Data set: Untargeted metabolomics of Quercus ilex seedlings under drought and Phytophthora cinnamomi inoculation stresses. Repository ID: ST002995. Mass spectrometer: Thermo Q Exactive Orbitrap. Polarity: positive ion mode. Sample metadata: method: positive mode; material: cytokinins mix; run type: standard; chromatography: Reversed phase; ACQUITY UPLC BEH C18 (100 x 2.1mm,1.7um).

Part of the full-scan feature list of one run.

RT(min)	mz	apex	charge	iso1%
3.69	216.0860	9.1e4	-	-
3.71	239.1487	6.4e5	-	-
3.71	157.0861	1.0e5	-	-
3.71	181.1223	7.5e4	-	-
3.72	332.8847	1.8e5	-	-
3.72	216.9954	8.2e4	-	-
3.74	216.9792	1.3e5	-	-
3.74	116.9900	1.1e5	-	-
3.75	156.1017	1.6e5	-	-
3.75	197.0417	1.4e5	-	-
3.75	103.1309	9.4e4	-	-
3.76	98.9807	1.7e5	-	-
3.76	158.0028	7.9e4	-	-
3.78	127.0750	1.8e5	-	-
3.80	316.2117	9.3e4	-	-
3.80	162.0057	8.6e4	-	-
3.80	250.9564	7.7e4	-	-
3.82	171.0654	1.6e5	-	-
3.83	148.0019	9.2e4	-	-
3.83	144.0323	7.5e4	-	-
3.84	284.9067	9.7e4	-	-
3.86	195.9304	8.8e4	-	-
3.87	436.3418	1.1e5	-	-
3.87	132.1018	9.7e4	-	-
3.87	121.0283	7.7e4	-	-
3.89	149.0232	3.3e5	-	-
3.89	157.0863	9.9e4	-	-
3.89	259.1473	8.6e4	-	-
3.89	181.1222	8.1e4	-	-
3.89	131.9953	7.8e4	-	-
3.90	138.9892	1.3e5	-	-
3.90	105.9639	7.4e4	-	-
3.91	169.0859	2.0e5	-	-
3.91	316.2117	1.3e5	-	-
3.91	196.0122	8.0e4	-	-
3.91	137.1324	7.9e4	-	-
3.93	413.2660	1.2e5	-	-
3.93	148.0967	9.0e4	-	-
3.94	141.0310	1.4e5	-	-
3.94	89.1072	1.1e5	-	-
3.95	171.0257	1.2e5	-	-
3.95	273.1670	1.1e5	-	-
3.95	175.9771	1.0e5	-	-
3.97	159.9901	1.2e5	-	-
3.98	158.1174	1.7e5	-	-
3.98	319.1362	1.6e5	-	-
3.98	180.0989	1.3e5	-	-
3.99	305.1569	1.1e6	-	-
3.99	186.9677	8.9e5	-	-
3.99	328.2327	4.2e5	-	-
3.99	156.1018	2.8e5	-	-
3.99	182.9022	1.9e5	-	-
3.99	174.1123	1.9e5	-	-
3.99	279.9096	1.1e5	-	-
4.01	81.0321	1.1e6	-	-
4.01	210.0184	6.2e5	-	-
4.01	245.9851	3.8e5	-	-
4.01	313.9247	3.1e5	-	-
4.01	127.0751	2.4e5	-	-
4.01	139.0752	2.3e5	-	-
4.01	232.9353	2.0e5	-	-
4.01	220.0602	1.8e5	-	-
4.01	101.9395	1.6e5	-	-
4.01	230.9352	1.5e5	-	-
4.01	204.0078	1.5e5	-	-
4.01	262.9067	1.4e5	-	-
4.01	145.0858	1.3e5	-	-
4.01	255.2316	1.3e5	-	-
4.01	298.9604	1.3e5	-	-
4.01	118.9820	1.3e5	-	-
4.01	116.1069	1.2e5	-	-
4.01	86.0599	1.2e5	-	-
4.01	183.9213	1.1e5	-	-
4.01	234.9074	1.1e5	-	-
4.01	147.0440	1.0e5	-	-
4.01	120.0437	8.8e4	-	-
4.02	261.9534	7.9e5	-	-
4.02	241.9537	7.8e5	-	-
4.02	172.0324	6.5e5	-	-
4.02	136.0616	4.6e5	-	-
4.02	79.0752	3.5e5	-	-
4.02	213.9526	3.0e5	-	-
4.02	333.1667	3.0e5	-	-
4.02	169.0497	3.0e5	-	-
4.02	367.1276	2.7e5	-	-
4.02	227.9745	2.7e5	-	-
4.02	467.8080	2.0e5	-	-
4.02	149.0960	1.4e5	-	-
4.02	158.0268	1.1e5	-	-
4.02	197.1173	1.1e5	-	-
4.02	100.9566	1.0e5	-	-
4.03	86.9525	3.9e5	-	-
4.03	113.0344	2.6e5	-	-
4.03	229.9520	1.5e5	-	-
4.03	227.1276	1.4e5	-	-
4.03	127.0500	1.4e5	-	-
4.03	107.0854	1.3e5	-	-
4.03	152.0083	1.2e5	-	-
4.03	104.0704	1.2e5	-	-
4.03	157.1222	1.1e5	-	-
4.05	182.9364	2.2e5	-	-
4.05	121.1010	1.4e5	-	-
4.05	306.1602	1.4e5	-	-
4.05	111.0552	1.1e5	-	-
4.06	300.2015	7.8e5	-	-
4.06	283.1749	6.1e5	-	-
4.06	88.9682	3.2e5	-	-
4.06	98.9807	1.6e5	-	-
4.09	195.0992	1.2e5	-	-
4.10	171.0257	9.8e4	-	-
4.12	167.0309	1.1e5	-	-
4.12	250.9562	8.2e4	-	-
4.13	169.0497	2.3e5	-	-
4.13	89.1072	9.8e4	-	-
4.14	127.0751	2.3e5	-	-
4.14	116.9896	1.4e5	-	-
4.14	81.0698	1.2e5	-	-
4.16	136.0609	9.0e5	-	-
4.16	156.1018	2.5e5	-	-
4.16	163.9828	2.1e5	-	-
4.16	94.0650	1.2e5	-	-
4.16	196.0123	9.5e4	-	-
4.17	171.0332	7.3e5	-	-
4.17	396.1684	3.1e5	-	-
4.17	148.0615	2.2e5	-	-
4.17	209.0806	1.7e5	-	-
4.17	153.0071	1.7e5	-	-
4.17	154.9645	1.3e5	-	-
4.17	126.0421	1.2e5	-	-
4.17	392.2876	1.1e5	-	-
4.17	197.0808	1.1e5	-	-
4.17	199.1692	9.5e4	-	-
4.19	88.0391	8.5e5	-	-
4.19	109.0647	2.4e5	-	-
4.19	169.0860	2.3e5	-	-
4.19	196.1543	1.3e5	-	-
4.19	290.1960	1.2e5	-	-
4.19	113.0708	1.0e5	-	-
4.20	168.0078	9.7e5	-	-
4.20	165.9807	3.6e5	-	-
4.20	174.0321	2.7e5	-	-
4.20	163.9693	2.3e5	-	-
4.20	436.3420	1.8e5	-	-
4.20	152.0076	1.3e5	-	-
4.20	118.9425	1.3e5	-	-
4.20	218.1032	1.2e5	-	-
4.20	184.9295	1.2e5	-	-
4.20	129.0181	1.1e5	-	-
4.20	200.0927	1.0e5	-	-
4.20	183.0641	9.9e4	-	-
4.20	155.0292	9.6e4	-	-
4.21	336.1661	2.9e5	-	-
4.21	272.1856	1.5e5	-	-
4.21	116.9946	1.2e5	-	-
4.21	122.0599	1.1e5	-	-
4.23	193.0833	1.6e5	-	-
4.23	338.1821	1.5e5	-	-
4.23	118.9816	1.0e5	-	-
4.23	127.1116	9.1e4	-	-
4.24	137.9907	9.5e4	-	-
4.27	227.9318	8.4e4	-	-
4.28	74.0680	1.7e5	-	-
4.28	213.1097	8.2e4	-	-
4.30	171.0988	8.1e5	-	-
4.30	149.0231	2.5e5	-	-
4.30	158.0269	9.2e4	-	-
4.30	137.9915	9.0e4	-	-
4.31	190.9892	1.3e5	-	-
4.31	133.9726	8.9e4	-	-
4.31	267.1199	8.3e4	-	-
4.31	167.0704	8.2e4	-	-
4.32	135.0439	1.7e5	-	-
4.32	114.0548	9.2e4	-	-
4.32	103.1309	7.6e4	-	-
4.34	146.0600	1.2e5	-	-
4.34	157.1222	9.9e4	-	-
4.34	201.0235	9.4e4	-	-
4.35	202.1086	1.2e6	1	12
4.35	192.1242	7.0e5	-	-
4.35	210.1124	1.1e5	-	-
4.35	221.1225	9.7e4	-	-
4.35	144.0324	8.9e4	-	-
4.36	118.9745	7.3e4	-	-
4.38	344.2278	1.3e6	1	15
4.38	349.1831	1.2e6	1	18
4.38	327.2012	6.0e5	1	17
4.38	372.2590	3.1e5	-	-
4.38	363.1623	1.8e5	-	-
4.38	209.0800	1.0e5	-	-
4.38	372.1863	9.6e4	-	-
4.38	167.9825	8.1e4	-	-
4.38	196.0119	7.9e4	-	-
4.39	127.0752	2.7e5	-	-
4.39	358.2070	1.6e5	-	-
4.39	377.1416	1.3e5	-	-
4.39	167.0672	9.3e4	-	-
4.39	153.0073	9.0e4	-	-
4.41	200.0930	8.8e4	-	-
4.42	133.0647	9.6e4	-	-
4.43	183.1016	2.7e5	-	-
